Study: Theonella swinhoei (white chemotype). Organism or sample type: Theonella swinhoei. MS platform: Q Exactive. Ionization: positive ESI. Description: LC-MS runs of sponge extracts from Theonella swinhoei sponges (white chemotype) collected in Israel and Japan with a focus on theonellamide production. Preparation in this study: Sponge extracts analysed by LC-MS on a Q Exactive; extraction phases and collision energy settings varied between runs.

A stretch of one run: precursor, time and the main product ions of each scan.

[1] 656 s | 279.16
90.9482 21
118.9428 158
136.9532 88
149.0233 172
158.9943 26
160.9894 494
161.9918 29
177.0050 49
179.0000 999
180.0024 61
191.0001 21
197.0105 26
208.8828 23
226.8933 27

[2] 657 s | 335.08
98.9847 348
209.8913 153
220.9954 167
222.8987 146
235.0629 119
236.8778 712
240.9091 243
245.0693 128
252.8934 141
253.8826 164
254.8883 999
263.0421 160
277.1096 165
295.9270 491

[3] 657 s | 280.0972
57.0707 41
72.9378 35
89.9404 27
90.9482 54
118.9429 556
136.9532 338
149.0233 213
160.9895 520
161.9919 33
177.0051 38
179.0001 999
180.0025 72
208.8829 51
226.8934 61

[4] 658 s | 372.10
61.0112 26
73.0475 999
74.0470 49
74.0509 31
75.0443 32
91.0579 594
167.0555 39
266.9981 33
268.9777 82
285.0093 591
286.0096 165
287.0067 101
299.0613 91
300.0625 25

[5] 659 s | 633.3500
175.0754 999
176.0787 130
177.1123 102
197.1173 32
217.1217 36
219.1015 613
219.1375 42
220.1049 89
239.1274 84
241.1432 63
243.1014 45
279.1596 40
281.1744 45
379.1747 55

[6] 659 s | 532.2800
165.0730 58
167.0704 68
175.0755 999
176.0788 144
177.1128 130
219.1016 311
225.0429 66
239.0949 112
285.1121 67
299.0615 62
323.1865 63
367.2115 69
381.8005 60
426.7978 61

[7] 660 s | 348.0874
55.9353 33
90.9483 38
98.9847 999
151.9766 55
171.9817 66
174.9920 85
176.9891 75
201.9923 95
235.9968 34
245.9819 208
249.0783 45
263.9926 184
305.8521 79
306.8593 56

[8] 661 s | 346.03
98.9846 999
133.0860 53
171.9816 27
174.9921 398
176.9890 160
201.9922 34
245.9818 306
251.0000 58
252.9967 56
263.9924 198
288.0286 23
288.8489 74
305.8517 116
306.8593 75

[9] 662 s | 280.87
90.9482 26
116.9637 20
118.9428 184
131.9870 19
136.9532 115
149.0233 142
160.9894 492
161.9917 33
179.0000 999
180.0023 76
191.0001 16
197.0106 26
208.8828 27
226.8934 40

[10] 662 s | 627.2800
173.0597 29
177.1125 42
197.1171 15
225.0424 11
227.2006 71
239.0952 11
239.1274 20
240.1346 17
241.1431 26
255.1380 15
285.1113 26
355.0692 16
379.1744 17
627.2775 999

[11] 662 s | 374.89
245.9818 117
263.9925 53
270.9756 117
285.0093 269
286.0097 259
287.0069 999
288.0067 210
288.8487 93
289.0045 87
301.0591 88
306.8593 78
333.8466 102
357.0679 248
358.0681 96

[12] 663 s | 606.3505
73.0290 14
87.0446 13
89.0602 130
105.0338 391
106.0372 30
113.0600 26
133.0859 52
175.0753 999
176.0786 133
177.0808 10
219.1014 294
220.1048 46

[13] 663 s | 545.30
165.0730 37
175.0753 999
176.0789 124
177.1123 82
219.1015 424
220.1045 72
239.1272 28
241.0854 22
243.1014 25
281.1749 24
285.1116 29
379.1742 54
381.7992 22
426.7933 29

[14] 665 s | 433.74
133.0860 999
135.0805 121
143.0597 324
149.0596 81
151.0754 151
165.0727 334
177.1120 222
195.0807 129
195.1223 77
239.1485 108
241.0856 282
257.1172 117
285.1118 391
286.1156 81

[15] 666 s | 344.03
98.9846 999
105.0338 44
114.0915 26
119.0493 16
133.0859 109
174.9921 492
175.0751 54
176.9890 102
177.1120 26
243.9861 13
245.0469 18
250.9998 92
252.9966 47
327.2005 15

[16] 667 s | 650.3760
73.0291 19
87.0446 19
89.0602 163
105.0338 418
106.0371 33
113.0600 34
133.0859 58
175.0753 999
176.0786 123
219.1013 324
220.1046 52

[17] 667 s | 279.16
90.9482 21
116.9636 20
118.9428 161
136.9532 85
149.0233 184
158.9942 24
160.9894 502
161.9919 29
177.0049 50
179.0000 999
180.0024 62
197.0105 27
208.8827 21
226.8934 26

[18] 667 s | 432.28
133.0859 999
135.0805 156
143.0596 290
151.0753 135
165.0728 359
175.0757 96
177.1122 253
195.0806 113
241.0856 277
257.1174 112
285.0097 171
285.1118 439
306.8582 106
355.0698 104

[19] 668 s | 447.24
133.0860 109
143.0598 90
149.0449 187
165.0728 106
167.0555 322
225.0427 151
285.1114 73
324.9858 81
341.0165 66
342.9952 119
359.0281 999
360.0284 490
361.0260 369
362.0264 108

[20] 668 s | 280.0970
57.0707 38
72.9378 33
90.9482 54
118.9428 568
136.9532 339
149.0233 234
160.9895 534
161.9921 32
177.0050 39
179.0000 999
180.0025 73
197.0107 31
208.8830 32
226.8934 36

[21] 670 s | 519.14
149.0448 139
167.0558 197
175.0753 999
176.0787 122
177.1121 150
219.1015 292
299.0613 870
300.0618 240
301.0590 122
344.9760 230
359.0273 92
501.2693 540
502.2729 156
503.2838 343

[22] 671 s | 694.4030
73.0291 19
87.0447 22
89.0603 208
90.0638 11
105.0339 459
106.0372 39
113.0600 44
133.0860 75
147.0812 11
175.0754 999
176.0788 123
219.1015 371
220.1047 58

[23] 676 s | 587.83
165.0728 999
175.0754 769
177.1122 696
189.1273 360
195.0807 354
197.0958 236
217.1223 675
219.1012 391
235.1329 523
241.0858 566
257.1166 275
279.1588 805
285.1119 872
307.1537 500

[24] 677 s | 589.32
165.0728 999
175.0753 823
177.1123 775
189.1275 381
195.0804 348
217.1221 687
219.1013 414
235.1330 648
241.0862 606
257.1174 279
279.1591 831
285.1122 812
307.1538 543
589.3218 490

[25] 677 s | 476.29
133.0860 999
165.0728 156
171.1018 469
175.0755 178
177.1121 391
189.1122 144
225.0431 132
231.1588 219
239.0948 165
243.1015 170
285.1124 116
299.0614 172
459.2583 732
460.2617 210

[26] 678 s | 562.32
175.0754 470
176.0783 68
177.1124 232
217.1215 77
219.1015 162
235.1323 73
279.1590 115
307.1544 118
369.1903 72
413.2172 100
457.2427 81
545.2960 999
546.2987 364
547.3100 483

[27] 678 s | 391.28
149.0234 999
175.0754 351
218.9949 173
223.0633 151
245.9819 564
260.0336 169
261.0418 159
263.9924 308
285.0094 285
286.0098 508
287.0070 462
356.0703 545
357.0676 591
358.0680 176

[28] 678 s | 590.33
165.0729 608
175.0755 999
177.1125 928
189.1273 439
217.1223 756
235.1326 543
249.1122 509
265.1426 445
279.1591 908
285.1112 418
293.1380 940
307.1532 503
399.1999 494
575.3074 566

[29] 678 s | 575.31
165.0729 999
167.0703 175
177.1125 641
195.0804 265
203.1067 272
239.1271 188
241.0858 696
243.1014 191
249.1121 177
257.1174 262
265.1428 197
285.1118 958
286.1153 221
293.1383 371

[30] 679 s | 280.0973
57.0707 51
72.9378 30
90.9482 53
118.9429 547
136.9532 335
149.0234 271
160.9895 510
161.9918 32
177.0050 39
179.0001 999
180.0025 72
197.0108 31
208.8829 32
226.8934 39

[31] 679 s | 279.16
90.9482 21
116.9637 21
118.9428 161
136.9532 88
149.0233 180
158.9942 27
160.9895 505
161.9918 29
177.0050 48
179.0000 999
180.0024 64
197.0107 26
208.8829 26
226.8935 34

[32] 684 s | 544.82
166.0807 903
171.1168 445
175.0753 750
177.1122 921
197.0960 330
215.1066 473
217.1219 387
219.1012 374
235.1324 369
243.1014 999
279.1584 601
281.1731 310
287.1274 714
393.1894 365

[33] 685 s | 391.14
149.0234 999
218.9949 145
245.9819 519
260.0337 153
261.0414 166
263.9925 309
278.0439 115
285.0094 334
286.0096 579
287.0070 484
289.0363 105
356.0701 633
357.0677 588
358.0677 190

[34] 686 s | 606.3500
175.0754 233
177.1123 216
219.1021 99
219.1377 124
239.1272 69
281.1743 156
309.1684 117
327.1776 82
415.2319 126
459.2588 130
503.2855 102
547.3117 87
589.3219 130
591.3374 999

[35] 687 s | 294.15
90.9482 186
119.0494 135
130.9792 311
132.9584 149
132.9948 142
146.0025 162
148.9896 377
150.9690 202
175.0052 685
193.0158 999
226.8936 191
236.8777 170
253.8799 653
254.8880 263

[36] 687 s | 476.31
133.0861 859
147.0652 217
165.0730 91
167.0556 123
171.1017 999
175.0755 179
177.1123 306
189.1122 330
225.0429 201
231.1591 476
239.0946 196
299.0615 218
315.1617 89
459.2585 108

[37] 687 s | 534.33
149.0449 94
167.0557 206
177.1123 80
239.0948 159
277.1797 123
281.0502 94
295.1907 94
299.0615 999
323.1853 312
324.1884 78
344.9761 186
359.0282 145
367.2113 231
415.0364 189

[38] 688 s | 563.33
175.0753 89
177.1121 199
219.1376 107
237.1482 60
281.1746 143
309.1694 77
327.1794 70
371.2055 77
415.2319 110
459.2584 98
503.2837 66
545.2954 90
547.3112 999
548.3143 293

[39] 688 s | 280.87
90.9482 25
116.9637 20
118.9428 193
131.9870 18
136.9532 112
149.0233 151
150.0267 17
160.9894 505
161.9917 32
179.0000 999
180.0024 76
197.0106 26
208.8830 27
226.8934 35

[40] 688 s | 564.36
175.0752 83
177.1122 222
209.1532 60
219.1377 126
237.1486 71
281.1745 173
309.1693 94
327.1779 63
371.2068 68
415.2323 103
459.2591 100
547.3114 999
548.3143 360
549.3178 78

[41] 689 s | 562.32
175.0753 93
177.1122 194
219.1026 38
219.1378 101
237.1483 47
281.1742 127
309.1693 85
327.1793 68
371.2054 64
415.2321 102
459.2582 95
503.2832 63
545.2966 83
547.3112 999

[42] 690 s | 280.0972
57.0707 47
72.9378 32
90.9482 53
118.9429 558
136.9532 339
149.0233 242
160.9895 513
161.9920 32
177.0050 36
179.0001 999
180.0025 71
197.0106 28
208.8829 38
226.8934 48

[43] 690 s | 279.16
90.9482 22
116.9636 20
118.9428 153
131.9870 18
136.9531 93
149.0233 182
158.9942 25
160.9894 503
161.9919 29
177.0049 50
178.9999 999
180.0022 65
197.0105 26
226.8933 23

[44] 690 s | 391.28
149.0233 999
216.0444 122
218.9950 151
245.9819 533
260.0338 161
261.0414 158
263.9925 303
285.0093 267
286.0097 449
287.0069 445
299.0614 132
356.0701 529
357.0676 527
358.0683 168

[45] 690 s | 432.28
133.0860 999
135.0805 202
177.1121 259
208.9531 136
210.9503 119
243.1014 114
285.0095 280
286.0090 86
306.8595 134
315.1611 113
347.8976 95
355.0698 162
413.0761 89
415.2316 88

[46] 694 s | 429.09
167.0553 245
203.1282 93
208.9531 999
210.9501 295
285.0090 163
297.2172 91
318.9219 74
320.9199 55
342.9956 78
344.9754 207
355.0695 175
359.0281 760
360.0282 252
361.0259 153

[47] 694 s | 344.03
98.9846 999
101.0237 32
105.0339 12
114.0916 25
163.0753 17
174.9922 510
175.9958 13
176.9890 103
250.9999 99
252.9969 56

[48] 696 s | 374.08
268.9741 68
269.9782 120
270.9757 84
285.0095 584
286.0097 999
287.0067 902
288.0075 180
289.0050 66
300.0622 102
301.0590 66
355.0691 54
356.0700 248
357.0679 236
358.0691 73

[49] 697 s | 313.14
91.0547 999
92.0580 81
97.1016 46
149.0233 502
149.0596 148
150.0266 53
223.0633 222
225.0426 317
226.0428 45
239.0946 145
257.2469 51
283.0296 92
299.0613 275
300.0620 45

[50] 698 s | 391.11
149.0232 999
167.0336 87
167.0554 118
223.0634 289
224.0643 84
225.0422 239
285.0090 178
286.0095 274
287.0068 241
299.0611 243
300.0619 108
356.0699 336
357.0672 302
358.0673 95

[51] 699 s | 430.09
167.0554 273
208.9531 999
210.9501 310
285.0093 205
297.2169 85
318.9206 61
342.9954 94
344.9755 253
345.9757 78
355.0696 256
356.0695 63
359.0280 779
360.0283 308
361.0259 223

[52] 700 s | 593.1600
73.0475 537
91.0579 999
167.0554 201
239.0948 256
240.0953 49
268.9777 91
285.0093 608
286.0096 144
287.0074 69
299.0614 250
300.0622 71
344.9765 55
355.0694 72
418.9948 73

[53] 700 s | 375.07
269.0009 33
270.9754 108
271.9760 29
285.0092 257
286.0099 207
287.0070 999
288.0071 235
289.0042 89
301.0600 77
355.0682 47
356.0708 33
357.0673 269
358.0678 110
359.0659 36

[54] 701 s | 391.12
149.0233 999
150.0267 90
167.0337 102
167.0554 91
223.0635 219
225.0424 186
285.0092 157
286.0095 263
287.0068 220
299.0613 191
300.0616 84
356.0701 301
357.0676 308
358.0682 86

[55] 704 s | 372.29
167.0555 31
266.9976 31
268.9777 112
269.9775 35
285.0093 999
286.0094 269
287.0067 184
288.0078 34
299.0615 71
300.0625 26
303.0201 26
355.0696 206
356.0703 93
357.0674 66

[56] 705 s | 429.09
149.0446 66
167.0554 285
203.1279 94
208.9531 999
210.9500 272
285.0094 195
297.2169 85
318.9232 55
342.9952 82
344.9753 224
355.0697 251
359.0280 834
360.0284 304
361.0260 205

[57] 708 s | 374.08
268.9754 66
269.9778 117
270.9755 95
285.0094 535
286.0097 999
287.0068 904
288.0071 156
289.0040 56
300.0617 81
301.0593 71
355.0699 54
356.0702 298
357.0677 253
358.0676 63

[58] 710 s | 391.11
149.0234 999
150.0267 98
167.0338 96
167.0555 127
223.0637 289
225.0425 247
285.0093 166
286.0097 255
287.0069 242
299.0615 239
300.0623 105
356.0703 335
357.0676 306
358.0682 100

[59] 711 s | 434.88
149.0233 318
208.9532 528
210.9501 999
212.9472 263
285.0085 51
286.0081 29
287.0071 55
320.9189 30
322.9162 79
344.9760 145
345.9763 66
346.9728 154
357.0671 56
419.3159 68

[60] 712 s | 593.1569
73.0475 501
91.0579 999
149.0447 53
167.0554 187
239.0948 247
240.0957 55
268.9784 84
285.0094 622
286.0099 139
287.0071 72
299.0613 283
300.0620 60
355.0691 81
418.9958 60

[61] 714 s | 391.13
149.0233 999
150.0267 101
167.0337 96
167.0555 85
223.0635 220
225.0424 194
285.0096 171
286.0096 272
287.0070 225
299.0613 203
300.0615 88
356.0701 342
357.0677 301
358.0682 87

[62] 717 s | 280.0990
57.0707 29
72.9378 38
90.9482 69
116.9637 27
118.9429 604
130.9792 31
136.9532 348
148.9898 29
149.0233 152
160.9895 562
161.9920 38
177.0051 36
179.0001 999
180.0025 69

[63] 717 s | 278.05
90.9482 25
116.9637 22
118.9428 154
136.9532 78
149.0233 196
158.9944 34
160.9894 514
176.9483 24
176.9848 23
177.0050 61
179.0000 999
189.9921 22
197.0106 27
216.9193 26

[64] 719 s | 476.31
133.0860 999
166.0807 181
167.0554 111
167.0703 113
171.1018 608
175.0753 148
177.1122 291
189.1122 172
225.0427 155
231.1587 267
239.0947 188
243.1015 326
287.1273 134
299.0617 156

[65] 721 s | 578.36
165.0728 103
167.0703 69
177.1124 154
185.0962 74
243.1017 105
259.1685 103
277.1798 334
295.1913 188
305.1762 103
323.1856 732
324.1882 167
367.2113 999
368.2145 264
393.1887 68

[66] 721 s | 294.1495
55.9352 313
72.9378 348
90.9483 574
119.0494 634
130.9792 956
132.9584 600
132.9947 360
148.9896 921
150.9689 734
167.0001 775
168.9953 309
175.0052 999
193.0158 986
253.8799 333

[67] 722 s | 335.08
174.9902 130
205.0013 129
209.8916 139
220.9953 240
222.9907 135
235.8813 186
236.8777 675
239.0058 135
240.9090 173
252.8932 145
253.8922 215
254.8882 999
263.0420 203
295.9271 481

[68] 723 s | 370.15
119.0491 22
167.0552 25
266.9984 33
268.9779 126
269.0455 22
269.9783 29
285.0093 999
286.0094 232
299.0612 84
300.0620 19
303.0200 24
339.0374 17
355.0694 222
356.0699 78

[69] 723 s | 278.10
89.9404 17
90.9482 19
116.9637 21
118.9428 161
131.9869 20
136.9532 77
149.0233 116
158.9943 33
160.9895 541
176.9848 13
177.0050 61
179.0000 999
191.0001 20
197.0106 25

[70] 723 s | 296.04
90.9482 203
119.0494 680
130.9791 372
132.9584 223
148.9897 438
150.9690 250
167.0002 274
175.0052 633
193.0158 999
208.0266 274
211.0262 234
253.8803 301
254.8884 181
255.8804 238

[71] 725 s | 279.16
90.9482 21
116.9637 21
118.9428 158
131.9870 16
136.9532 98
149.0233 157
158.9944 26
160.9895 511
161.9917 28
176.9849 16
177.0051 50
179.0000 999
180.0024 64
197.0107 22

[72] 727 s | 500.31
167.0707 309
175.0756 460
177.1128 532
253.1413 585
345.2041 361
349.1836 337
374.1913 384
393.2105 436
427.0591 999
428.0609 409
429.0576 337
437.2363 490
481.2641 366
498.2422 794

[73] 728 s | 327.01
98.9847 999
117.0915 11
133.0861 24
135.0029 13
143.8820 11
174.9922 134
176.9894 29
211.0278 27
245.0696 13
325.1263 11

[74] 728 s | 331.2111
80.9486 22
84.9604 38
98.9847 999
102.0919 24
102.1282 24
135.0032 30
185.0121 30
203.0227 101
221.0331 45
227.0587 24
245.0696 203
263.0801 127
329.1573 52
331.2090 714

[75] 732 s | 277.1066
57.0707 188
84.9603 158
100.9914 67
116.9475 53
134.9579 53
149.0233 999
158.9944 74
165.0070 169
176.9847 74
177.0050 149
183.0176 74
191.0225 105
203.0225 76
231.0537 73

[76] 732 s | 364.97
113.0600 147
119.0496 143
135.0030 507
185.0421 470
203.0240 139
203.0524 872
245.0685 123
252.8728 205
253.1408 999
254.8876 167
264.8727 172
278.8882 180
282.8829 140
363.2024 397

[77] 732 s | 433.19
133.0861 999
134.0894 84
135.0803 76
139.0502 140
167.0702 84
177.1122 277
233.0476 108
245.0694 79
253.1407 140
258.0916 81
263.0807 76
285.0093 142
417.2738 212
431.2602 119

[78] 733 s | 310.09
119.0494 999
143.8818 218
165.0074 339
191.0226 487
195.9818 297
206.9969 251
207.9661 217
211.0053 271
211.0278 493
227.0003 740
229.0381 231
250.1777 310
269.0474 396
308.2222 250

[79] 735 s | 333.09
98.9846 999
100.9888 33
174.9918 54
176.9892 104
203.0225 80
221.0327 37
227.0582 46
245.0694 552
246.0728 52
263.0437 30
263.0800 320
264.0839 34
315.1108 50
331.2092 191

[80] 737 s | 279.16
90.9482 24
118.9428 147
136.9532 103
149.0233 234
150.0267 25
158.9942 24
160.9895 473
161.9918 28
177.0051 51
179.0000 999
180.0023 64
191.0225 27
197.0107 27
211.0277 23

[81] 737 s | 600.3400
167.0702 115
173.0597 144
177.1125 131
211.1481 100
255.1379 999
256.1411 201
273.1493 108
283.1325 104
301.1433 846
302.1470 184
327.1588 160
345.1694 424
346.1729 114
598.2983 197

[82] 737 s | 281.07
90.9482 34
118.9428 182
119.0494 33
136.9532 127
149.0233 227
160.9894 478
161.9917 33
179.0000 999
180.0026 79
193.0168 40
197.0109 30
211.0276 154
226.8935 34
229.0382 61

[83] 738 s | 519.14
149.0450 130
167.0560 242
167.0708 329
175.0755 170
177.1122 214
239.0953 86
281.0511 82
299.0616 999
300.0621 259
301.0591 122
344.9762 255
345.9765 83
359.0291 108
517.2390 220

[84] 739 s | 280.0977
57.0707 83
72.9378 34
84.9603 48
90.9482 66
118.9429 480
136.9532 362
149.0233 468
150.0267 50
160.9895 447
165.0071 48
177.0051 42
179.0001 999
180.0025 74
197.0108 32

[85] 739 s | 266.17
84.9602 589
90.9482 409
116.9636 306
119.0493 319
146.9963 350
164.9845 304
165.0069 999
175.9765 840
178.9997 504
183.0176 465
193.9871 458
204.0076 351
206.9955 430
266.1721 868

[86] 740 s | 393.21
113.0600 142
119.0496 44
149.0233 564
150.0267 67
167.0341 48
245.0701 42
287.0071 56
288.0071 66
289.0042 41
335.1302 38
358.0684 97
359.0648 43
365.0621 67
393.2091 999

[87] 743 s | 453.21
127.0731 38
133.0862 80
167.0705 153
225.1102 39
245.0701 74
253.1411 181
263.0808 46
320.8307 66
338.8408 54
427.0591 221
435.3327 46
445.0699 58
451.2581 137
453.2096 999

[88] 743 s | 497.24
167.0705 184
173.0598 41
177.1128 35
185.0812 39
197.1175 43
241.1435 55
245.0697 49
253.1410 63
266.1728 70
310.8458 31
320.8305 37
427.0589 111
495.2883 96
497.2358 999

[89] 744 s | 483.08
139.0751 17
157.0842 15
167.0703 83
177.1127 25
211.0940 46
252.1559 16
253.1408 999
254.1441 138
381.7990 19
401.2872 15
425.8299 20
437.2342 17
453.2032 15
481.2617 827

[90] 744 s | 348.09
98.9847 999
118.0865 58
119.0494 71
139.0155 61
174.9922 271
176.9891 220
211.0276 80
245.0686 73
245.9819 257
252.9971 64
263.9925 175
272.9820 123
305.8517 83
306.8597 56

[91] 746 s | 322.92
113.0601 526
119.0494 286
208.8832 519
211.0276 539
226.8936 999
229.0381 238
245.0682 156
252.8715 243
253.1409 198
253.8804 565
280.8680 218
281.8751 450
321.1313 354
321.1673 175
